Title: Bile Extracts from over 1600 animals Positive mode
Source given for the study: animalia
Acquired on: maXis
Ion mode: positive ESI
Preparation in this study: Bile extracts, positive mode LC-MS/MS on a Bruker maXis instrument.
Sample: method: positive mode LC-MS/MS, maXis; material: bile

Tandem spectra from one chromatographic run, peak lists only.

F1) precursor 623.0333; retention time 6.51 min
mass/charge      Rel. Int. [%]
=================================
540.0065         100
623.0308         97
477.9862         42
558.0190         36
475.9897         23
393.9695         19
415.9718         18
455.9865         16
413.9785         14
331.9539         12
541.0059         11
351.9577         9
184.0740         9
457.9780         8
289.9439         8
353.9567         7
333.9500         6
329.9602         6
319.2247         6
478.9743         6
291.9362         5
283.0228         5

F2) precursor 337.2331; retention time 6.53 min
mass/charge      Rel. Int. [%]
=================================
337.2336         100
165.0206         17
121.1025         10
147.1126         10
109.1008         10
335.2045         9
174.0610         8
184.0714         7
176.0683         7
133.0905         7
97.1031          6
169.0524         6
155.0877         6
305.1906         6
179.1109         6
167.0086         5
292.1435         5
288.1747         5
95.0766          5
149.1403         5
283.2318         5
304.2034         5

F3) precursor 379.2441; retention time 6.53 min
mass/charge      Rel. Int. [%]
=================================
379.2449         100
377.2611         9
149.0261         5
159.1188         4
341.2063         4
115.0585         4
184.0720         4
177.0903         4
171.1302         3
192.0570         3
179.1463         3
199.0512         3
176.0832         3
347.2150         3
336.1686         3
262.1174         3
158.1115         3
161.1384         3
184.0389         3
235.1791         3
268.1321         3
291.2773         3

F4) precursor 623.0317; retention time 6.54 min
mass/charge      Rel. Int. [%]
=================================
540.0063         100
623.0293         83
477.9886         35
558.0211         35
393.9696         24
455.9815         20
475.9935         20
415.9669         14
413.9782         13
541.0036         13
331.9507         10
351.9612         8
289.9494         8
457.9747         8
353.9510         6
287.9476         6
245.9377         5
373.9662         5
291.9333         5
478.9868         5
125.9929         5
184.0768         5

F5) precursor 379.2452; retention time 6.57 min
mass/charge      Rel. Int. [%]
=================================
379.2448         100
377.2698         17
331.2761         9
359.2220         9
343.2185         9
191.1683         8
254.9501         8
289.9214         8
97.0987          7
271.1419         7
326.8693         7
240.2402         7
289.1748         6
190.1257         6
157.1060         6
173.1325         6
255.1925         6
120.0359         6
167.1127         6
281.2241         5
139.0715         5
209.1008         5

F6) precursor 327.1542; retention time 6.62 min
mass/charge      Rel. Int. [%]
=================================
245.0795         100
187.1122         100
327.1560         25
199.1148         24
171.0828         22
246.0823         22
233.0235         17
251.0442         17
213.1307         15
325.2211         15
227.1416         15
135.1203         12
109.1036         10
152.1457         10
209.1361         9
152.0663         9
99.0825          9
159.1141         9
269.1885         9
133.1031         8
173.1360         8
159.0760         8

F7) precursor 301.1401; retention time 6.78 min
mass/charge      Rel. Int. [%]
=================================
272.1623         100
188.0714         31
273.1688         25
187.0586         8
95.0839          6
274.1705         4
283.2282         4

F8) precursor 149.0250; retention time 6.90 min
mass/charge      Rel. Int. [%]
=================================
149.0247         100
121.0322         87
122.0315         10
111.0446         8

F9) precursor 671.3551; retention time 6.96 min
mass/charge      Rel. Int. [%]
=================================
353.1700         100
341.1713         62
271.0942         52
189.0170         44
245.0782         43
354.1749         22
342.1761         12
272.0961         8
351.2471         7
171.0071         5
246.0838         5

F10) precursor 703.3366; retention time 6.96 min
mass/charge      Rel. Int. [%]
=================================
341.1705         100
245.0791         78
184.0737         36
273.0282         28
342.1746         19
385.1587         14
246.0814         10

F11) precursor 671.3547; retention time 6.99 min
mass/charge      Rel. Int. [%]
=================================
341.1711         100
353.1724         98
245.0788         68
271.0947         48
189.0176         36
351.2490         29
342.1753         22
354.1736         18
246.0809         13
272.0970         9
171.0054         7
352.2545         6
356.2176         6
190.0158         4
343.1704         4
307.2261         4
341.0962         4

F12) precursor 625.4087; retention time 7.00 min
mass/charge      Rel. Int. [%]
=================================
622.0322         100
623.0318         32
307.2251         29
341.1710         29
245.0792         24
540.0057         14
477.9852         9
305.2483         9
308.2265         7
342.1744         6
455.9838         6
393.9677         5
541.0102         5
558.0266         4

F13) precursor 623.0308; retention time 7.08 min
mass/charge      Rel. Int. [%]
=================================
623.0319         100
540.0057         99
477.9888         44
558.0154         38
393.9712         33
475.9915         24
245.0781         20
341.1701         20
365.2646         18
307.2270         18
455.9857         18
415.9710         16
331.9528         15
413.9744         14
289.9411         13
541.0108         13
287.9481         9
559.0216         7
353.9510         7
457.9861         7
305.2496         7
184.0748         7

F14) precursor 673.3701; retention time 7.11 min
mass/charge      Rel. Int. [%]
=================================
245.0774         100
341.1703         65
355.1853         58
365.2646         16
356.1884         16
246.0820         15
342.1732         15
171.0051         5
343.1811         4

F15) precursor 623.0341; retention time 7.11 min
mass/charge      Rel. Int. [%]
=================================
540.0046         100
623.0330         90
477.9866         41
558.0153         32
393.9718         23
475.9891         20
415.9694         18
455.9827         16
331.9563         15
541.0100         12
413.9775         11
351.9588         10
245.0800         10
365.2551         10
184.0774         9
457.9847         7
539.9083         7
287.9427         6
353.9534         6
290.9247         6
125.9919         5
341.1691         5

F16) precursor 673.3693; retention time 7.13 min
mass/charge      Rel. Int. [%]
=================================
245.0782         100
355.1863         53
341.1701         50
246.0833         12
342.1724         10
356.1879         9
171.0072         5

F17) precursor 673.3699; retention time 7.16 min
mass/charge      Rel. Int. [%]
=================================
245.0785         100
355.1867         53
341.1706         44
246.0825         14
342.1749         11
356.1902         10

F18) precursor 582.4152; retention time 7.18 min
mass/charge      Rel. Int. [%]
=================================
363.3022         100
166.0874         72
381.3120         61
253.1935         46
255.2134         43
281.2279         42
364.3038         41
580.4384         37
213.1632         30
199.1519         27
251.1788         23
382.3163         23
145.1042         22
109.1055         20
225.1673         16
307.2432         16
187.1510         15
171.1184         15
159.1177         15
239.1833         15
201.1607         14
185.1286         13

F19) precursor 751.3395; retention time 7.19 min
mass/charge      Rel. Int. [%]
=================================
355.1863         100
245.0783         65
419.1387         61
356.1911         18
246.0819         13
421.2872         12
417.2827         12
420.1376         12
421.3389         10
419.3090         10
184.0766         9
418.2999         6
415.2442         5
419.2582         5
422.2519         4
423.2984         4
421.2077         4
333.2393         4

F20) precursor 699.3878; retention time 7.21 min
mass/charge      Rel. Int. [%]
=================================
367.1855         100
365.2644         83
355.1858         72
245.0790         56
189.0180         36
271.0942         31
368.1879         23
370.2331         19
366.2685         19
285.1092         16
356.1880         15
184.0738         9
246.0803         9
367.2739         6
272.0963         6
171.0074         4
369.1919         4

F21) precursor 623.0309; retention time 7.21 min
mass/charge      Rel. Int. [%]
=================================
623.0312         100
540.0059         98
477.9848         43
558.0190         37
475.9909         24
393.9692         24
455.9891         21
413.9725         17
331.9539         16
415.9678         16
355.1870         14
351.9601         14
245.0775         12
291.9406         9
541.0070         9
457.9840         7
287.9450         7
289.9441         7
373.9648         7
478.9916         7
353.9546         6
494.0018         6

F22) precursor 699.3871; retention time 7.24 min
mass/charge      Rel. Int. [%]
=================================
365.2644         100
367.1865         73
245.0783         66
355.1873         62
189.0186         38
271.0931         22
184.0731         22
366.2676         21
368.1917         20
370.2328         16
356.1898         14
285.1097         13
246.0823         11
369.2947         9
367.2749         7
171.0052         6
341.1675         6
369.1838         4

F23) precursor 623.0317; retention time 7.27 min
mass/charge      Rel. Int. [%]
=================================
540.0057         100
623.0327         94
477.9865         43
558.0164         32
475.9939         26
393.9716         22
455.9799         20
415.9662         15
331.9564         14
541.0137         12
413.9786         11
245.0763         9
351.9589         8
355.1952         8
341.1721         8
291.9410         8
353.9541         7
287.9507         7
478.9914         7
411.9818         6
457.9905         6
290.9310         6

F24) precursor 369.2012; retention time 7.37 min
mass/charge      Rel. Int. [%]
=================================
245.0775         100
189.0196         24
246.0814         21
259.0957         11
109.0996         11
255.2220         9
171.0098         8
369.1962         7
133.1025         7
159.1163         6
335.2475         6
119.0941         6
184.0869         5
161.1351         5
197.2193         5
149.1334         5
175.1543         5
95.0876          5
215.1331         5
167.0708         5
106.0777         5
331.3060         5

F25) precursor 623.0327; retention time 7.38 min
mass/charge      Rel. Int. [%]
=================================
540.0022         100
623.0348         96
477.9885         41
558.0162         34
475.9936         31
455.9868         20
393.9724         18
541.0082         15
413.9716         15
331.9532         14
415.9754         11
289.9453         10
457.9810         9
351.9632         7
353.9555         6
269.9439         6
291.9366         6
204.9764         5
333.9485         5
416.9650         5
352.9471         5
245.0810         5

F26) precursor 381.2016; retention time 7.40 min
mass/charge      Rel. Int. [%]
=================================
189.0167         100
285.1100         37
381.1976         19
379.2793         7
190.0191         4

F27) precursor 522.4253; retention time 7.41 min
mass/charge      Rel. Int. [%]
=================================
522.4299         100
184.0772         12
122.1071         4
494.4073         3
256.2672         3
495.3969         3
241.1211         2
520.3984         2
520.3663         2
180.0640         2
494.3715         2
256.2400         2
119.0897         2
131.1029         2
176.0784         2
285.1486         2
485.3220         2
318.2093         2
519.3951         2
362.1147         2
107.0911         2
429.1888         2

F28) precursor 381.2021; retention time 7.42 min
mass/charge      Rel. Int. [%]
=================================
189.0162         100
285.1084         37
381.2038         15
190.0224         8
286.1108         5

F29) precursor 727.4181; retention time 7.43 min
mass/charge      Rel. Int. [%]
=================================
381.2010         100
285.1082         47
369.2034         44
245.0792         41
189.0178         39
382.2067         23
370.2062         10
286.1077         9
371.2184         5

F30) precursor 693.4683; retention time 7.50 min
mass/charge      Rel. Int. [%]
=================================
381.2006         100
335.2534         73
285.1088         53
189.0174         49
382.2048         20
333.2734         16
336.2570         16
333.2397         14
286.1131         10
334.2707         5
383.2066         4

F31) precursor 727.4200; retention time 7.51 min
mass/charge      Rel. Int. [%]
=================================
381.2031         100
285.1097         54
189.0176         39
367.2792         37
382.2055         29
245.0805         22
369.2009         20
286.1114         15
184.0718         11
365.2655         11
358.2377         10
371.2110         9
367.1950         8
368.2798         7
370.2120         7
542.4878         5
190.0223         5
246.0830         5
372.2412         5
286.0753         4
381.0901         4
369.2895         4

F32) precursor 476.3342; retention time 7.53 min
mass/charge      Rel. Int. [%]
=================================
276.1947         100
242.1174         22
320.1814         21
277.1994         18
178.0872         15
274.1445         11
288.1606         11
248.1641         6
243.1222         5
321.1875         5
302.1769         5

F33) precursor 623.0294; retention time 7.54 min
mass/charge      Rel. Int. [%]
=================================
623.0323         100
540.0067         95
558.0194         37
477.9866         33
475.9966         27
393.9671         22
455.9855         20
541.0134         19
415.9731         17
413.9764         16
351.9583         12
331.9532         12
289.9434         10
287.9538         8
349.9618         8
329.9589         7
475.9381         7
290.9270         6
291.9371         6
559.0242         6
184.0736         6
311.9452         6

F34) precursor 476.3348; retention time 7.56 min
mass/charge      Rel. Int. [%]
=================================
290.2096         100
276.1941         77
242.1173         42
320.1848         35
274.1411         28
178.0855         23
291.2119         22
288.1581         17
277.1974         13
262.1819         13
166.0861         8
248.1612         8
321.1854         7
178.0514         6
150.0566         6
249.1628         6
260.1259         4

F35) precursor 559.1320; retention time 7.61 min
mass/charge      Rel. Int. [%]
=================================
559.1303         100
557.4044         6
557.3481         5
357.0652         3
225.0471         3
299.0626         3
358.0906         2
556.5289         2
301.0623         2
556.3799         2
223.0638         2
167.0549         2
225.1056         2
147.1005         2
184.0561         2
220.1208         2
237.1124         2
556.3240         2
286.2433         2
396.2783         2
386.2377         2
185.1233         2

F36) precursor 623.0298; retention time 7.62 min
mass/charge      Rel. Int. [%]
=================================
540.0075         100
623.0332         91
477.9874         34
558.0137         33
393.9692         25
475.9963         20
455.9837         20
415.9721         15
331.9504         11
413.9753         11
541.0025         10
457.9846         8
184.0726         7
289.9489         7
269.9388         6
204.9764         6
478.9763         6
353.9512         6
290.9299         5
329.9582         5
291.9366         5
416.9596         5

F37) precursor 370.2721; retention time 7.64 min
mass/charge      Rel. Int. [%]
=================================
370.2723         100
188.0719         12
149.0259         9
189.0729         2
187.0618         2
200.0726         1
285.0134         1
214.0900         1
144.0447         1
118.0720         1
344.2184         1

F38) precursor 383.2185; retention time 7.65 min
mass/charge      Rel. Int. [%]
=================================
189.0134         100
285.1110         66
383.2196         37
245.0818         17
381.1999         14
109.1047         14
171.0058         11
286.1110         9
297.1898         8
121.1051         8
340.1960         8
200.0696         7
341.1744         7
190.0108         6
288.1249         6
365.3195         6
244.2194         5
287.1338         5
157.1098         5
101.0645         5
185.0610         5
179.1067         5

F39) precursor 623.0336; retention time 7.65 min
mass/charge      Rel. Int. [%]
=================================
623.0331         100
540.0056         93
477.9918         34
558.0201         31
393.9724         22
455.9877         20
475.9888         19
415.9708         14
331.9541         14
413.9717         14
541.0125         12
457.9847         10
351.9638         8
455.9425         7
289.9348         6
291.9396         6
621.3954         5
352.9375         5
290.9231         4
287.9520         4
478.9778         4
292.9226         4

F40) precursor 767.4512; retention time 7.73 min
mass/charge      Rel. Int. [%]
=================================
395.2178         100
189.0169         39
285.1096         36
396.2212         29
299.1234         16
398.2655         10
393.2993         5
286.1194         4

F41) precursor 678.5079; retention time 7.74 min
mass/charge      Rel. Int. [%]
=================================
395.2173         100
189.0160         80
285.1063         45
396.2203         26
299.1281         25
398.2645         22
396.2835         12
245.0796         12
397.2368         11
300.1294         11
341.1682         8
286.1097         8
171.0102         8
256.2581         8
361.3086         7
190.0234         7
393.2914         6
306.2596         6
399.2666         6
385.2186         6
361.2723         6
675.4858         5

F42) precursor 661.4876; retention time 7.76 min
mass/charge      Rel. Int. [%]
=================================
661.4860         100
184.0761         16
341.1676         14
301.1407         9
245.0789         9
659.4260         8
385.2283         7
659.3668         6
189.0187         6
256.2532         5
659.4872         5
185.0752         4
657.4771         4
285.1145         4
659.5320         3
377.2800         3
658.3812         3
335.2206         3
199.1304         3
353.2028         3
378.2844         3
379.2607         3

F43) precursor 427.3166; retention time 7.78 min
mass/charge      Rel. Int. [%]
=================================
427.3127         100
204.0851         51
144.0684         37
385.2354         30
425.3179         21
316.2075         16
158.0845         14
396.2619         13
257.1995         11
105.0727         10
324.2760         9
256.1933         8
425.2729         8
287.1187         8
205.0903         8
232.1007         8
389.2603         8
161.1362         8
159.0838         7
285.2585         7
382.2488         7
387.2553         6

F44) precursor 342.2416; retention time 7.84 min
mass/charge      Rel. Int. [%]
=================================
314.2094         100
342.2407         50
315.2143         21
188.0730         13
99.0106          7

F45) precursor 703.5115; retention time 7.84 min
mass/charge      Rel. Int. [%]
=================================
363.2485         100
184.0750         42
251.1239         22
364.2556         17
341.1711         12
385.2338         12
397.2298         10
342.2419         9
365.2582         8
245.0746         8

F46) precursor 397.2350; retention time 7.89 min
mass/charge      Rel. Int. [%]
=================================
397.2341         100
189.0162         57
395.2691         47
200.0750         44
175.0162         38
186.0583         37
287.1218         34
283.1505         32
299.1251         19
188.0636         19
285.1024         16
161.1372         15
301.1385         14
284.1447         13
286.1051         11
175.1484         10
187.0705         10
296.2314         9
312.1933         9
198.1288         9
226.1233         9
146.1002         9

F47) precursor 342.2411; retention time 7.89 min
mass/charge      Rel. Int. [%]
=================================
314.2106         100
342.2418         52
315.2137         22
188.0680         11
245.0759         6
315.1775         5
314.1207         4

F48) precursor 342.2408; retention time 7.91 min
mass/charge      Rel. Int. [%]
=================================
314.2106         100
342.2401         47
315.2110         24
188.0695         9
187.0651         5

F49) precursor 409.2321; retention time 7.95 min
mass/charge      Rel. Int. [%]
=================================
189.0151         100
178.0853         75
184.0713         22
299.1230         20
150.0558         16
407.3175         15
264.2681         15
190.0045         12
179.0958         11
407.2620         9
191.0203         8
344.2511         8
180.0890         8
362.2663         8
245.0815         7
191.1850         7
177.1702         7
161.1339         7
137.1342         6
232.1263         6
141.0812         6
124.1302         6

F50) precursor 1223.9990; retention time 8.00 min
mass/charge      Rel. Int. [%]
=================================
423.3205         100
441.3313         31
424.3252         27
442.3315         8
464.3496         6
425.3307         4

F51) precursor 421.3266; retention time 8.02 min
mass/charge      Rel. Int. [%]
=================================
421.3259         100
419.3005         10
171.0200         7
394.1144         6
193.1214         5
149.1366         5
159.1144         5
189.0150         5
145.1024         5
136.0795         5
151.0334         5
102.0615         4
99.0456          4
315.3146         4
189.1515         4
227.0980         4
95.0781          4
227.0654         4
286.0840         4
164.0664         4
191.1384         4
263.1932         4

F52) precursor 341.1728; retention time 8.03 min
mass/charge      Rel. Int. [%]
=================================
314.2081         100
184.0730         17
245.0737         16
187.0641         13
245.0482         10
315.2122         9
188.0683         9
171.1174         7
236.2402         7
139.1146         6
339.3462         6
115.0806         5
198.1801         4

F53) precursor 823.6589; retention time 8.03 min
mass/charge      Rel. Int. [%]
=================================
423.3235         100
441.3318         43
424.3226         40
184.0729         38
447.3402         36
399.2494         33
433.3356         30
449.3666         29
411.2478         29
413.2673         27
431.3564         24
448.3857         24
445.3322         21
449.3223         19
442.3374         19
421.3300         17
438.3023         16
445.3633         15
437.3185         15
431.3062         15
451.3403         14
432.3541         14

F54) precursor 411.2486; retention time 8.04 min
mass/charge      Rel. Int. [%]
=================================
411.2536         100
301.1374         65
189.0156         23
199.1484         18
95.0678          18
409.2986         15
315.1594         14
123.1212         13
264.2747         12
184.0751         12
137.0966         12
288.1249         12
171.0085         12
169.1672         12
163.1503         11
173.1178         11
395.3189         11
124.1071         11
328.2878         11
315.1226         10

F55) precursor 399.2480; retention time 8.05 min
mass/charge      Rel. Int. [%]
=================================
399.2539         100
383.3229         87
175.1135         84
365.3186         47
157.1024         38
145.1007         35
107.0871         32
159.1187         32
135.1200         32
163.1140         31
95.0881          30
131.0866         29
211.1473         28
147.1195         27
109.1051         24
213.1640         24
185.1324         24
253.1972         22
173.1329         22
301.1311         21
247.2332         20
189.1282         20

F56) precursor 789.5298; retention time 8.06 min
mass/charge      Rel. Int. [%]
=================================
413.2633         100
399.2484         93
414.2672         27
400.2522         26
184.0742         22
411.2470         17
301.1404         6
412.2498         4

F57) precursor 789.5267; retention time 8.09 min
mass/charge      Rel. Int. [%]
=================================
399.2483         100
413.2639         99
184.0737         39
414.2668         25
400.2511         21
411.2477         11
301.1425         8
415.2735         5
185.0778         5

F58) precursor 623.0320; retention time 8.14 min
mass/charge      Rel. Int. [%]
=================================
540.0043         100
623.0276         92
477.9832         37
558.0172         37
393.9738         25
475.9984         24
455.9818         20
415.9757         17
541.0071         16
331.9531         14
413.9694         14
289.9433         8
287.9476         8
351.9602         8
457.9822         7
621.4159         7
621.4578         7
542.0120         7
353.9452         7
311.9438         6
371.9597         6
332.9308         5

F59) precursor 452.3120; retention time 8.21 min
mass/charge      Rel. Int. [%]
=================================
452.3109         100
413.2608         73
301.1438         26
301.1180         19
189.0143         16
414.2624         14
413.1799         7
121.1052         6
449.3867         5
450.3134         5
199.0913         4
109.0645         4
107.0908         3
202.1270         3
305.0353         3
164.0771         3
144.1095         3
133.1051         3
171.0069         3
450.1792         3

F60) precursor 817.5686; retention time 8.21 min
mass/charge      Rel. Int. [%]
=================================
413.2650         100
184.0742         89
426.2934         53
427.2817         47
414.2660         29
425.2663         21
428.2868         17
452.3140         10
301.1396         10
431.3325         7
415.2706         6
185.0718         6
429.2941         5
425.3378         4
429.3271         4
391.3156         4

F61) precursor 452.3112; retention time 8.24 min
mass/charge      Rel. Int. [%]
=================================
452.3127         100
413.2618         18
301.1395         11
189.0172         7
414.2799         4
414.2533         3
301.0947         3
179.1785         3
216.1111         2
449.3452         2
424.2820         2
121.0969         2
95.0838          2
98.1063          2
213.1236         2
151.0649         2
450.3587         2
108.9977         2
316.1564         2
226.0988         2
415.2830         2

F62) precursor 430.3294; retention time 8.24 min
mass/charge      Rel. Int. [%]
=================================
164.0367         100
138.0575         96
148.0421         74
384.2832         63
218.1160         63
234.1118         62
202.0874         51
430.3278         50
232.1355         50
248.1245         49
258.1504         45
190.0887         44
220.0962         44
244.1361         43
230.1155         43
204.1024         41
120.0457         39
206.0817         35
216.1044         29
402.3023         29
260.1648         29
276.1561         28

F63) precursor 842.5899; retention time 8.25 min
mass/charge      Rel. Int. [%]
=================================
452.3106         100
413.2632         42
453.3109         24
414.2628         10
454.3217         6
184.0763         6
301.1433         4
453.2380         4
